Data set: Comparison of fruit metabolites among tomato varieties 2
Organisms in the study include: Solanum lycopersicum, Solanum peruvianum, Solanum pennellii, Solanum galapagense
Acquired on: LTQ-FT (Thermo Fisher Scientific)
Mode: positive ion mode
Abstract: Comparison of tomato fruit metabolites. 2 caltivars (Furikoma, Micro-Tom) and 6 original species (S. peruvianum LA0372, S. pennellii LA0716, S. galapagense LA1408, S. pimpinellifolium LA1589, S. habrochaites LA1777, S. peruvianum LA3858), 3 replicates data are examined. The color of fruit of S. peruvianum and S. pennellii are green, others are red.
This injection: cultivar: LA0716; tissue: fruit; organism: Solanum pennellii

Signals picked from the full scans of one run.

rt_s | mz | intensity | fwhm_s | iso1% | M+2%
363 | 309.998 | 3.7e5 | 10 | - | -
369 | 609.289 | 1.8e6 | 12 | 30 | -
369 | 235.182 | 5.5e5 | 10 | - | -
369 | 378.039 | 3.4e5 | 13 | - | -
369 | 376.042 | 3.1e5 | 9 | - | -
374 | 325.113 | 4.4e6 | 7 | - | -
381 | 376.038 | 2.0e5 | 13 | - | -
382 | 269.087 | 2.4e5 | 9 | 7 | -
382 | 161.092 | 2.1e5 | 4 | - | -
384 | 503.208 | 6.1e5 | 8 | 18 | -
384 | 161.092 | 2.1e5 | 7 | - | -
385 | 269.087 | 2.9e5 | 7 | 6 | -
389 | 381.079 | 2.8e5 | 37 | 12 | 6
392 | 325.113 | 1.3e6 | 11 | 12 | -
392 | 343.123 | 3.1e5 | 11 | 13 | -
392 | 381.080 | 2.9e5 | 7 | 12 | -
392 | 286.092 | 1.9e5 | 7 | - | -
394 | 685.239 | 3.2e5 | 21 | 26 | -
394 | 1027.354 | 2.0e5 | 16 | 41 | -
396 | 285.118 | 2.1e5 | 9 | - | -
397 | 138.055 | 2.4e5 | 8 | - | -
401 | 593.191 | 2.1e5 | 8 | 21 | -
402 | 677.179 | 2.7e5 | 8 | 21 | -
402 | 335.064 | 2.5e5 | 7 | - | -
413 | 255.098 | 3.4e5 | 7 | - | -
413 | 376.038 | 2.6e5 | 9 | - | -
413 | 235.180 | 1.9e5 | 15 | - | -
416 | 376.039 | 2.1e5 | 8 | - | -
418 | 244.093 | 1.5e6 | 5 | - | -
418 | 256.082 | 2.5e5 | 6 | - | -
418 | 607.208 | 2.1e5 | 6 | - | -
418 | 238.092 | 1.9e5 | 7 | - | -
419 | 308.091 | 9.5e5 | 5 | 10 | -
448 | 609.279 | 3.9e5 | 189 | - | -
495 | 234.061 | 2.8e5 | 32 | - | -
501 | 234.061 | 2.8e5 | 7 | - | -
510 | 234.061 | 2.1e5 | 9 | 9 | -
599 | 308.091 | 7.8e5 | 5 | - | -
604 | 234.061 | 2.6e5 | 7 | - | -
612 | 234.061 | 4.4e5 | 6 | 8 | -
616 | 234.061 | 4.6e5 | 8 | - | -
686 | 310.212 | 2.0e5 | 7 | - | -
703 | 286.103 | 2.6e5 | 7 | 11 | -
728 | 167.136 | 9.0e5 | 8 | - | -
729 | 167.136 | 9.6e5 | 5 | - | -
729 | 333.264 | 9.1e5 | 6 | 23 | -
730 | 268.103 | 1.8e6 | 7 | 11 | -
730 | 339.154 | 8.4e5 | 6 | - | -
747 | 284.098 | 3.0e6 | 6 | 0 | 1
747 | 567.190 | 3.4e5 | 6 | - | -
747 | 285.102 | 3.1e5 | 6 | 9 | -
749 | 285.102 | 2.3e5 | 8 | 12 | -
752 | 284.099 | 4.2e5 | 6 | 3 | -
763 | 235.180 | 2.0e5 | 19 | - | -
773 | 235.180 | 1.9e5 | 10 | - | -
820 | 376.038 | 3.2e5 | 287 | - | -
820 | 235.180 | 2.3e5 | 55 | - | -
831 | 251.139 | 4.3e5 | 13 | 15 | -
833 | 251.139 | 6.1e5 | 10 | 10 | -
845 | 446.249 | 2.0e5 | 11 | 21 | -
849 | 235.180 | 2.6e5 | 35 | 15 | -
870 | 284.197 | 4.4e5 | 7 | - | -
870 | 235.180 | 2.5e5 | 19 | 14 | -
874 | 266.162 | 3.6e6 | 5 | 28 | -
874 | 531.317 | 1.4e6 | 5 | 26 | 3
878 | 266.163 | 5.7e5 | 11 | - | -
889 | 235.180 | 2.6e5 | 21 | - | -
889 | 284.197 | 2.5e5 | 4 | 17 | -
892 | 810.413 | 2.1e5 | 361 | - | -
901 | 517.155 | 1.9e5 | 8 | 23 | -
902 | 378.035 | 3.5e5 | 367 | - | -
902 | 376.038 | 3.4e5 | 68 | - | -
902 | 235.180 | 2.8e5 | 17 | 12 | -
918 | 235.181 | 2.1e5 | 8 | 13 | -
923 | 235.180 | 2.6e5 | 26 | 11 | -
923 | 394.164 | 2.2e5 | 10 | 16 | -
930 | 254.186 | 2.0e5 | 7 | 13 | -
932 | 405.175 | 3.3e5 | 10 | 17 | -
932 | 376.039 | 3.0e5 | 8 | - | -
932 | 235.180 | 2.7e5 | 10 | - | -
946 | 660.170 | 5.3e5 | 8 | 28 | 3
948 | 265.155 | 3.7e5 | 6 | 14 | -
949 | 235.180 | 2.5e5 | 17 | - | -
968 | 636.313 | 5.5e5 | 8 | 31 | 5
970 | 517.155 | 4.7e5 | 7 | 21 | -
971 | 376.038 | 3.6e5 | 53 | 3 | -
971 | 235.180 | 3.1e5 | 24 | 14 | -
973 | 343.103 | 1.9e5 | 9 | - | -
977 | 325.149 | 4.4e5 | 8 | - | -
981 | 325.150 | 2.7e5 | 8 | - | -
985 | 689.230 | 6.6e5 | 8 | 32 | -
985 | 345.118 | 4.8e5 | 12 | 12 | -
985 | 549.209 | 3.6e5 | 8 | 31 | -
985 | 378.035 | 3.5e5 | 39 | - | -
989 | 235.181 | 3.0e5 | 32 | 12 | -
989 | 445.207 | 2.4e5 | 8 | 19 | -
995 | 177.167 | 2.2e5 | 7 | 20 | -
1000 | 810.413 | 1.9e5 | 29 | 86 | -
1007 | 177.668 | 7.0e5 | 7 | - | -
1009 | 177.167 | 3.0e6 | 6 | 16 | -
